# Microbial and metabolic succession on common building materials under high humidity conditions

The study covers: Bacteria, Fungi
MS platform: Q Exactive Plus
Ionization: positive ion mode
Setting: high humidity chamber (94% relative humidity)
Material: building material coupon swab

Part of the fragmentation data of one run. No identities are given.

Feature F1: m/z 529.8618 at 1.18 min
<pre>
> [84.9600,33]
> [105.0035,13]
> [110.0089,15]
> [125.9866,8]
> [128.0192,29]
> [198.9403,21]
> [214.9168,100]
> [216.9497,65]
> [218.9484,7]
> [218.9839,15]
> [232.9270,69]
> [234.9594,32]
> [239.9657,7]
> [241.9998,18]
> [250.9389,21]
> [330.9294,13]
> [344.8758,14]
> [346.9075,19]
> [362.8849,15]
> [386.8870,13]
> [388.9222,16]
> [404.8982,15]
</pre>

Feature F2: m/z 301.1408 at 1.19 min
<pre>
> [84.9601,54]
> [145.0171,9]
> [186.9214,13]
> [188.9555,22]
> [198.8886,9]
> [198.9393,10]
> [200.9726,11]
> [214.9169,80]
> [214.9709,11]
> [216.8997,12]
> [216.9495,51]
> [218.9105,32]
> [218.9839,14]
> [232.0211,24]
> [232.9271,70]
> [232.9812,37]
> [234.9611,26]
> [236.9196,41]
> [249.0303,10]
> [250.0316,10]
> [260.8895,8]
> [301.1392,100]
</pre>

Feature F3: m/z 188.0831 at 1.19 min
<pre>
> [84.9599,100]
> [85.0136,10]
> [86.9930,17]
> [88.9528,44]
> [100.9910,13]
> [103.0241,12]
> [105.0033,12]
> [110.0086,10]
> [113.9635,26]
> [119.0013,10]
> [124.0240,31]
> [128.0190,12]
> [129.9794,11]
> [130.0859,11]
> [142.0344,71]
> [146.9958,56]
> [147.0136,10]
> [147.0321,17]
> [147.0493,57]
> [165.0065,12]
> [165.0604,10]
> [170.0657,29]
</pre>

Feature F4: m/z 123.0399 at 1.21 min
<pre>
> [56.9654,3]
> [68.9826,44]
> [69.9833,4]
> [70.0131,3]
> [79.0182,7]
> [82.0141,4]
> [86.9930,100]
> [87.9936,10]
> [88.0234,3]
> [100.0244,4]
> [105.0033,45]
> [106.0040,4]
</pre>

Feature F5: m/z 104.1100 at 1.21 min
<pre>
> [56.9654,1]
> [58.0658,1]
> [60.0814,15]
> [68.9827,46]
> [86.9930,43]
> [104.1070,100]
</pre>

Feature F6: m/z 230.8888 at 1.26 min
<pre>
> [84.9599,14]
> [111.0441,3]
> [131.0550,6]
> [147.0498,6]
> [157.0706,12]
> [159.0861,20]
> [163.0272,5]
> [175.0447,25]
> [175.0810,5]
> [177.0963,35]
> [184.0827,4]
> [188.9558,11]
> [189.0423,5]
> [189.0611,3]
> [190.9441,5]
> [191.0580,3]
> [203.1119,100]
> [204.1146,4]
> [208.9544,14]
> [213.0616,4]
> [213.0970,11]
> [221.1226,24]
</pre>

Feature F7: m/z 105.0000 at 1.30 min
<pre>
> [56.9654,2]
> [58.0656,4]
> [60.0814,35]
> [61.0847,1]
> [68.9827,100]
> [69.9833,6]
> [84.9600,1]
> [86.9930,91]
> [87.9938,8]
> [95.0492,4]
> [105.0034,28]
</pre>

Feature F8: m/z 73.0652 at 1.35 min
<pre>
> [55.0548,32]
> [56.0501,7]
> [56.1478,4]
> [56.9654,100]
> [73.0652,48]
</pre>

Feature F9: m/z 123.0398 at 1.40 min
<pre>
> [56.9655,2]
> [68.9827,31]
> [69.9833,3]
> [70.0131,2]
> [79.0183,4]
> [79.0546,2]
> [81.0703,2]
> [82.0142,2]
> [86.9930,100]
> [87.9936,9]
> [88.0234,1]
> [100.0244,2]
> [105.0033,67]
> [106.0040,6]
</pre>

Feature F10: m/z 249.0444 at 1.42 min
<pre>
> [84.9602,7]
> [118.0777,13]
> [129.0029,100]
> [130.0043,8]
> [143.0183,55]
> [147.0133,50]
> [148.0153,4]
> [153.0028,4]
> [155.0185,27]
> [159.0132,19]
> [161.0294,11]
> [161.0955,33]
> [171.0135,4]
> [173.0288,13]
> [177.0237,7]
> [185.0292,4]
> [189.0238,71]
> [190.0267,4]
> [221.0483,4]
> [231.0347,4]
> [231.1078,4]
> [249.0443,26]
</pre>

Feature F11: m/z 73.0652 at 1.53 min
<pre>
> [50.9930,8]
> [55.0548,56]
> [56.9654,59]
> [58.9597,9]
> [73.0653,100]
</pre>

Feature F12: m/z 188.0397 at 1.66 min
<pre>
> [56.9427,3]
> [67.0546,3]
> [72.9376,9]
> [84.9601,16]
> [90.9479,6]
> [97.9688,4]
> [100.9911,2]
> [109.1012,5]
> [111.0807,1]
> [113.9636,100]
> [118.9425,5]
> [125.0959,1]
> [128.9856,1]
> [131.9738,7]
> [141.9581,21]
> [146.9738,2]
> [146.9959,12]
> [153.0910,2]
> [153.1272,1]
> [159.9686,5]
> [164.9839,1]
> [165.0065,1]
</pre>

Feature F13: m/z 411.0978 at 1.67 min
<pre>
> [68.9694,7]
> [78.9947,6]
> [115.8906,8]
> [143.0185,29]
> [155.0184,10]
> [167.0184,10]
> [185.0292,12]
> [189.0236,7]
> [227.0398,53]
> [231.0343,42]
> [231.0832,9]
> [245.0501,100]
> [246.0529,12]
> [246.1916,7]
> [263.0605,9]
> [291.0552,59]
> [376.8216,10]
</pre>

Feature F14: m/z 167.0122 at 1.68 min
<pre>
> [56.9654,2]
> [59.0497,4]
> [67.0547,2]
> [73.0653,12]
> [81.0702,2]
> [84.9600,100]
> [89.0600,5]
> [102.9703,9]
> [103.0068,2]
> [105.0336,3]
> [105.9633,2]
> [107.0856,5]
> [111.0207,7]
> [120.0808,2]
> [121.1012,2]
> [125.9858,4]
> [131.0016,3]
> [149.0228,20]
> [149.0447,2]
> [149.0960,2]
> [149.1320,2]
> [151.0958,4]
</pre>

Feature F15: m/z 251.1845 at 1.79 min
<pre>
> [57.9060,2]
> [59.0497,28]
> [98.9842,10]
> [101.0598,4]
> [109.9038,2]
> [120.0568,13]
> [149.0227,100]
> [150.0268,6]
> [162.0998,3]
> [186.9216,3]
> [214.9171,6]
> [232.9275,4]
</pre>

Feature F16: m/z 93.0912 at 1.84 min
<pre>
> [56.9654,100]
> [71.0295,9]
> [75.0265,16]
> [77.0388,4]
> [91.0545,10]
</pre>

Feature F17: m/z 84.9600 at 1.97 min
<pre>
> [56.9653,100]
> [57.0340,28]
> [67.0171,28]
> [67.0547,64]
> [84.9599,95]
</pre>

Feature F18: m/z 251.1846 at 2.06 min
<pre>
> [59.0497,22]
> [98.9843,9]
> [101.0598,5]
> [120.0567,18]
> [149.0228,100]
> [152.0464,3]
> [162.1002,3]
> [177.0552,3]
> [186.9216,5]
> [204.9325,3]
> [214.9178,5]
> [215.9936,2]
> [232.9276,12]
</pre>

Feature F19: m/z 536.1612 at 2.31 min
<pre>
> [73.0473,6]
> [110.8693,6]
> [131.0416,6]
> [149.0449,31]
> [167.0550,14]
> [221.0857,7]
> [223.0623,6]
> [280.3461,7]
> [281.0511,29]
> [286.8610,7]
> [299.0598,100]
> [344.9743,10]
</pre>

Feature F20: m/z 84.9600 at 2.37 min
<pre>
> [56.9654,100]
> [67.0170,15]
> [67.0546,15]
> [84.9600,29]
</pre>

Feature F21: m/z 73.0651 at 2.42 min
<pre>
> [55.0549,13]
> [56.9654,17]
> [57.8464,6]
> [73.0653,100]
</pre>

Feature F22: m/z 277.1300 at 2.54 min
<pre>
> [87.0079,2]
> [105.0183,5]
> [111.0077,4]
> [114.0913,5]
> [115.0389,18]
> [129.0179,20]
> [133.0494,10]
> [139.0022,5]
> [157.0490,100]
> [158.0524,5]
> [171.1386,1]
> [185.0441,2]
</pre>

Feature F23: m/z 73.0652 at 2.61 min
<pre>
> [53.0743,15]
> [55.0548,31]
> [56.6922,13]
> [73.0652,100]
</pre>

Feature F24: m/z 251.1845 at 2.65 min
<pre>
> [59.0498,30]
> [71.0158,2]
> [81.0699,2]
> [88.0762,3]
> [98.9844,6]
> [101.0598,10]
> [109.1018,2]
> [120.0569,19]
> [125.0963,2]
> [137.0951,2]
> [149.0228,100]
> [163.0748,3]
> [177.0539,4]
> [211.0186,4]
> [214.9175,4]
> [232.9285,4]
</pre>

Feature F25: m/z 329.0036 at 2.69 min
<pre>
> [91.0542,24]
> [98.9843,100]
> [114.0914,3]
> [149.0233,16]
> [160.1309,2]
> [171.8328,3]
> [174.9922,3]
> [243.9923,3]
</pre>

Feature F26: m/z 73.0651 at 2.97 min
<pre>
> [53.4399,8]
> [53.9763,8]
> [55.0548,26]
> [56.0500,17]
> [56.1158,9]
> [56.9654,13]
> [66.8906,9]
> [70.3084,9]
> [73.0653,100]
</pre>

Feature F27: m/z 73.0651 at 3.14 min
<pre>
> [50.1316,5]
> [50.6609,6]
> [53.4208,8]
> [55.0548,37]
> [55.2617,6]
> [56.0500,9]
> [56.9652,7]
> [57.0342,6]
> [58.4512,6]
> [70.5776,6]
> [70.8216,6]
> [73.0651,100]
</pre>

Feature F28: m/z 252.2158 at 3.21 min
<pre>
> [59.0499,62]
> [98.9842,12]
> [101.0598,18]
> [113.9636,27]
> [120.0567,18]
> [149.0230,100]
> [150.0260,16]
> [197.1155,9]
> [212.0369,13]
> [215.2575,7]
> [224.9259,12]
> [230.0477,13]
> [233.1905,10]
</pre>

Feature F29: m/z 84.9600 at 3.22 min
<pre>
> [56.9654,100]
> [67.0546,7]
> [68.0184,6]
> [69.0339,6]
> [84.9599,25]
</pre>

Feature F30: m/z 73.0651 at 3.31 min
<pre>
> [51.6189,7]
> [55.0548,48]
> [56.0499,12]
> [56.9655,10]
> [66.0258,8]
> [68.3037,7]
> [69.2527,9]
> [73.0652,100]
</pre>

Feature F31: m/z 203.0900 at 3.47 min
<pre>
> [133.0489,63]
> [157.0488,81]
> [162.9683,82]
> [175.0320,100]
</pre>

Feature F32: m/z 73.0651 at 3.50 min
<pre>
> [55.0549,49]
> [56.0501,11]
> [56.9654,16]
> [57.0340,7]
> [73.0653,100]
</pre>

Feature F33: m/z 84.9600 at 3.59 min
<pre>
> [56.9654,100]
> [57.0341,7]
> [67.0171,8]
> [67.0547,24]
> [84.9601,31]
</pre>

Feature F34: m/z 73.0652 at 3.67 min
<pre>
> [51.4078,7]
> [51.5059,8]
> [52.4327,7]
> [53.5816,7]
> [55.0547,47]
> [56.0501,10]
> [56.1892,7]
> [56.9654,8]
> [60.5895,7]
> [66.6005,8]
> [67.2836,7]
> [68.4591,8]
> [73.0652,100]
</pre>

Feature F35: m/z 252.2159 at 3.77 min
<pre>
> [59.0498,26]
> [84.0930,6]
> [89.9737,8]
> [98.9842,10]
> [101.0597,29]
> [110.8885,7]
> [118.0113,7]
> [120.0566,14]
> [149.0224,100]
> [149.0571,8]
> [150.0268,11]
> [177.0542,7]
> [224.0892,10]
> [224.9274,13]
</pre>

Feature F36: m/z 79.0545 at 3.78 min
<pre>
> [55.9215,11]
> [56.3103,10]
> [56.9655,100]
> [63.9983,90]
> [79.0546,18]
</pre>

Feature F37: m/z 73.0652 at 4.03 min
<pre>
> [50.6396,8]
> [55.0548,49]
> [56.0502,9]
> [56.9654,11]
> [65.1978,6]
> [73.0653,100]
</pre>

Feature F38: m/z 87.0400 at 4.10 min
<pre>
> [56.9654,100]
> [59.0496,8]
> [70.0657,39]
</pre>

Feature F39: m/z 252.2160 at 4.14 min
<pre>
> [59.0497,32]
> [86.9136,5]
> [98.9842,10]
> [101.0598,27]
> [113.9636,33]
> [120.0567,14]
> [148.8178,9]
> [149.0229,100]
> [150.0262,15]
> [169.0942,6]
> [190.9457,6]
> [190.9633,6]
> [248.8503,6]
</pre>

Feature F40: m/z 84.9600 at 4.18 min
<pre>
> [56.9655,100]
> [67.0170,9]
> [67.0547,24]
> [84.9601,27]
</pre>

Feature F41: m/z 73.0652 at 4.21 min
<pre>
> [53.4244,13]
> [54.7042,13]
> [55.0548,33]
> [56.0502,15]
> [56.9655,17]
> [73.0653,100]
</pre>

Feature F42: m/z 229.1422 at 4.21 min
<pre>
> [50.0201,2]
> [55.0548,5]
> [67.0546,4]
> [83.0852,4]
> [90.9478,4]
> [95.0858,5]
> [97.1014,4]
> [105.0338,6]
> [113.9635,100]
> [123.0803,4]
> [130.9669,5]
> [131.9741,7]
> [141.0907,4]
> [151.0384,5]
> [211.9311,7]
> [229.1411,14]
</pre>

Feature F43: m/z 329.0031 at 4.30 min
<pre>
> [90.0247,3]
> [91.0546,26]
> [98.9843,100]
> [149.0235,12]
> [155.9883,3]
> [175.2165,3]
> [308.0627,3]
</pre>

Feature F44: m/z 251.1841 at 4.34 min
<pre>
> [59.0498,24]
> [70.1031,2]
> [84.9599,4]
> [88.0756,3]
> [95.0855,3]
> [98.9844,6]
> [101.0597,6]
> [104.0784,2]
> [113.9360,3]
> [116.8623,2]
> [120.0568,16]
> [129.8745,2]
> [140.1208,2]
> [149.0228,100]
> [150.0270,4]
> [194.9404,4]
> [214.9176,7]
> [226.0170,3]
> [232.9272,11]
</pre>

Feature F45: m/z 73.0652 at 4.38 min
<pre>
> [55.0548,31]
> [56.0499,9]
> [58.9479,7]
> [63.0509,7]
> [73.0652,100]
</pre>

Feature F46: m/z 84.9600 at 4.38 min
<pre>
> [56.9654,100]
> [64.9459,7]
> [67.0171,12]
> [67.0547,15]
> [84.9599,43]
</pre>

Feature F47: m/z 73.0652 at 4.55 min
<pre>
> [55.0548,45]
> [56.0500,11]
> [56.9653,11]
> [62.4111,8]
> [65.9338,8]
> [67.6748,7]
> [73.0651,100]
</pre>

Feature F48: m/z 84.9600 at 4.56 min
<pre>
> [56.9654,100]
> [67.0171,13]
> [67.0549,14]
> [72.9218,7]
> [84.9599,41]
</pre>

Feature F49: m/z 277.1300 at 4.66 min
<pre>
> [81.0009,1]
> [105.0186,5]
> [111.0073,1]
> [114.0913,6]
> [115.0388,18]
> [129.0178,18]
> [133.0491,11]
> [139.0026,4]
> [157.0490,100]
> [158.0523,6]
> [185.0442,2]
> [233.2320,1]
> [253.8829,1]
</pre>

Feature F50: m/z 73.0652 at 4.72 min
<pre>
> [53.2035,5]
> [53.5122,5]
> [55.0548,29]
> [55.0573,6]
> [56.0500,25]
> [56.3686,5]
> [56.7380,5]
> [56.9655,10]
> [58.0606,5]
> [59.6916,6]
> [73.0653,100]
</pre>

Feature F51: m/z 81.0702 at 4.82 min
<pre>
> [79.0545,85]
> [81.0702,100]
</pre>

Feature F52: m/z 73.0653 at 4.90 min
<pre>
> [52.6159,9]
> [55.0548,46]
> [56.9654,14]
> [60.3393,9]
> [73.0652,100]
</pre>

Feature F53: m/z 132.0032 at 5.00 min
<pre>
> [59.0497,2]
> [60.0449,3]
> [67.1010,1]
> [71.0495,1]
> [72.9376,100]
> [73.0652,15]
> [73.9380,2]
> [76.1059,2]
> [86.0605,3]
> [87.0444,2]
> [90.9479,25]
> [91.0547,2]
> [97.0646,2]
> [105.0698,3]
> [113.9636,71]
> [114.0553,2]
> [114.0916,2]
> [115.0749,3]
> [125.8949,1]
</pre>

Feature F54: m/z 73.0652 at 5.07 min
<pre>
> [51.5030,6]
> [53.5907,6]
> [54.2883,7]
> [55.0548,45]
> [56.0500,14]
> [56.9655,18]
> [57.0341,9]
> [59.5522,7]
> [59.6332,7]
> [59.7571,6]
> [73.0652,100]
</pre>

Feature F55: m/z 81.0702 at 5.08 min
<pre>
> [79.0546,96]
> [81.0701,100]
</pre>

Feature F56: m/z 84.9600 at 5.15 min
<pre>
> [56.9655,100]
> [66.0426,5]
> [67.0172,11]
> [67.0548,20]
> [84.9601,34]
</pre>

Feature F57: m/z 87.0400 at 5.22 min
<pre>
> [56.9654,100]
> [59.0497,10]
> [60.0815,9]
> [70.0656,42]
</pre>

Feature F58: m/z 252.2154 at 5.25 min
<pre>
> [59.0496,29]
> [98.9844,6]
> [101.0599,12]
> [106.0897,6]
> [120.0569,28]
> [148.8184,9]
> [149.0230,100]
> [150.0267,12]
> [156.9780,6]
> [187.9242,6]
> [210.9504,6]
> [217.9877,6]
> [224.9262,7]
</pre>

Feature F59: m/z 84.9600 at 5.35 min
<pre>
> [53.9999,5]
> [56.9654,100]
> [67.0171,6]
> [67.0548,13]
> [84.9601,34]
</pre>

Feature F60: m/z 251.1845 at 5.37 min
<pre>
> [59.0497,25]
> [62.9551,2]
> [69.8782,2]
> [98.9843,13]
> [101.0601,4]
> [120.0569,16]
> [121.0283,3]
> [130.0079,3]
> [149.0228,100]
> [163.0751,5]
> [165.1625,3]
> [186.9222,3]
> [194.9407,4]
> [214.9173,13]
> [232.9271,10]
> [233.1893,3]
> [236.9748,3]
</pre>
